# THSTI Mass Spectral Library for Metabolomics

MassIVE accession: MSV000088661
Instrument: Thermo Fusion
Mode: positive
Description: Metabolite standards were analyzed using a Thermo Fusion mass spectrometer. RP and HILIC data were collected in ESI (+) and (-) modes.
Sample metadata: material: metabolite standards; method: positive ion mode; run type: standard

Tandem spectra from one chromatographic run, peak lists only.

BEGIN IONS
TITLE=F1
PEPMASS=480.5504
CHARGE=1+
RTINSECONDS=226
480.549 100
112.896 15
114.893 6
231.256 2
413.921 2
202.244 2
262.090 2
145.862 2
END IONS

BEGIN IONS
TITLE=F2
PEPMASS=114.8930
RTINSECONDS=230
72.081 100
79.054 83
96.081 52
114.892 44
END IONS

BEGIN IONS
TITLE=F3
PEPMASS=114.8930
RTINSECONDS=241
79.054 100
96.081 66
72.081 64
69.070 41
64.985 36
86.026 30
86.032 29
91.901 28
62.943 28
66.931 28
END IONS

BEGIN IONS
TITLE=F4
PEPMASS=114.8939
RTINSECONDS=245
79.054 100
72.081 62
96.081 62
97.065 47
74.060 42
93.084 37
114.892 33
89.874 32
56.926 31
END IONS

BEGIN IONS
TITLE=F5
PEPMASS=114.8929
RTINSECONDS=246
79.054 100
96.081 53
72.081 46
69.070 40
71.960 31
68.050 29
END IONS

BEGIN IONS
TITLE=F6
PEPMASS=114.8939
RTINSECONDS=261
79.054 100
72.081 61
96.081 54
69.070 42
74.096 37
97.065 30
103.930 26
79.883 26
END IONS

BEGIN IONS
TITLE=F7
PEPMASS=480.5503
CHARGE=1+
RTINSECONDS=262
480.549 100
112.896 23
114.893 8
451.175 3
151.853 3
316.817 3
54.005 2
71.036 2
END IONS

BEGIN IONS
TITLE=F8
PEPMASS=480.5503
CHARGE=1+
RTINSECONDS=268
480.549 100
112.896 20
114.893 9
472.277 3
72.065 3
452.893 3
160.802 2
221.165 2
315.684 2
314.094 2
END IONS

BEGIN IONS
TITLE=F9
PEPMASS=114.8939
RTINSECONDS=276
79.054 100
96.081 77
69.070 64
72.081 60
67.959 36
73.983 33
END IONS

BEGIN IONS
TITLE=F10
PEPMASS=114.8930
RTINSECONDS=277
72.081 100
79.054 98
96.081 59
97.065 42
71.103 35
88.085 32
END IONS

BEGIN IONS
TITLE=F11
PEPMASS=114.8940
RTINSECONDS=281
79.054 100
96.081 84
72.081 55
69.070 52
90.078 35
59.932 31
112.963 29
95.105 27
END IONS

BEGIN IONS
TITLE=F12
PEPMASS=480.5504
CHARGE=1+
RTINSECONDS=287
480.549 100
112.896 20
114.893 10
100.858 3
87.098 3
61.968 3
72.092 3
180.784 3
413.415 3
160.901 3
152.972 3
64.001 2
END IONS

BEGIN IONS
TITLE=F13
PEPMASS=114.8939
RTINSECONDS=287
79.054 100
72.081 79
96.081 67
76.897 31
92.973 29
69.070 28
END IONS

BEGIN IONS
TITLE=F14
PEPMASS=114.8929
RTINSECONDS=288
79.054 100
72.081 64
69.070 52
96.081 47
74.096 43
97.065 40
67.937 27
END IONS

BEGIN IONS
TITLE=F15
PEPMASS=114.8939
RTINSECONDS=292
79.054 100
96.081 62
69.070 57
72.081 53
74.096 28
83.882 26
END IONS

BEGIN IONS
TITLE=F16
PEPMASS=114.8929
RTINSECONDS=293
79.054 100
72.081 81
96.081 55
102.101 31
END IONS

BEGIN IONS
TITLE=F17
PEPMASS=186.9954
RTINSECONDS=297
104.992 100
181.788 6
168.931 5
END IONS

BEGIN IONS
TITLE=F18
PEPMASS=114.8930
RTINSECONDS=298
79.054 100
72.081 89
96.081 55
74.097 37
58.992 32
69.070 32
END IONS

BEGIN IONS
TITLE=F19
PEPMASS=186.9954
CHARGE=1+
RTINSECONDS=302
104.992 100
164.805 5
149.078 5
END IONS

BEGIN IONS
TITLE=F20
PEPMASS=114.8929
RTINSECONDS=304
72.081 100
79.054 73
96.081 69
69.070 49
99.932 37
80.885 34
98.092 31
END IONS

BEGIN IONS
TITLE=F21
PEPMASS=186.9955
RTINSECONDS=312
104.992 100
173.475 18
130.716 5
99.460 5
129.412 5
77.518 5
55.368 5
51.263 4
100.671 4
72.652 4
84.303 4
77.573 4
58.588 4
87.522 4
76.710 4
END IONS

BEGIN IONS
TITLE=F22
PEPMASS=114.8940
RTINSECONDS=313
79.054 100
72.081 61
96.081 58
74.096 35
69.070 29
106.997 27
114.892 24
END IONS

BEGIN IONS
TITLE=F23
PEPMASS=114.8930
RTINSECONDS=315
96.081 100
72.081 87
79.054 81
112.083 50
86.902 42
74.060 38
64.962 37
69.070 37
END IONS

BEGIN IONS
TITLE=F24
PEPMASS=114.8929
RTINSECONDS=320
79.054 100
72.081 93
96.081 62
69.070 62
74.075 36
END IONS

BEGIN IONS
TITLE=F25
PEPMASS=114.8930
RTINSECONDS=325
72.081 100
79.054 93
96.081 51
69.070 40
86.003 31
53.982 30
90.987 26
END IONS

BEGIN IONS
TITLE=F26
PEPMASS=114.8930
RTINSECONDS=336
79.054 100
72.081 82
96.081 70
69.070 54
73.091 35
64.043 33
94.920 30
69.035 29
END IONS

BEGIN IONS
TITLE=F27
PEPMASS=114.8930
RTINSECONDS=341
96.081 100
72.081 87
79.054 84
69.070 62
106.025 43
109.138 36
END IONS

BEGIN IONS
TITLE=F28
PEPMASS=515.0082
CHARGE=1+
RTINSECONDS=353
104.992 100
268.998 96
186.995 75
144.927 24
128.953 22
160.901 9
292.958 7
176.875 5
274.909 4
286.909 4
END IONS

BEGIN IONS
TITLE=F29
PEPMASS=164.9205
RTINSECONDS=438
119.019 100
142.035 65
101.008 44
137.029 21
160.045 9
END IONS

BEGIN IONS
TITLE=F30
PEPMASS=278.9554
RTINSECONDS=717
149.023 100
136.940 5
66.061 5
159.882 5
END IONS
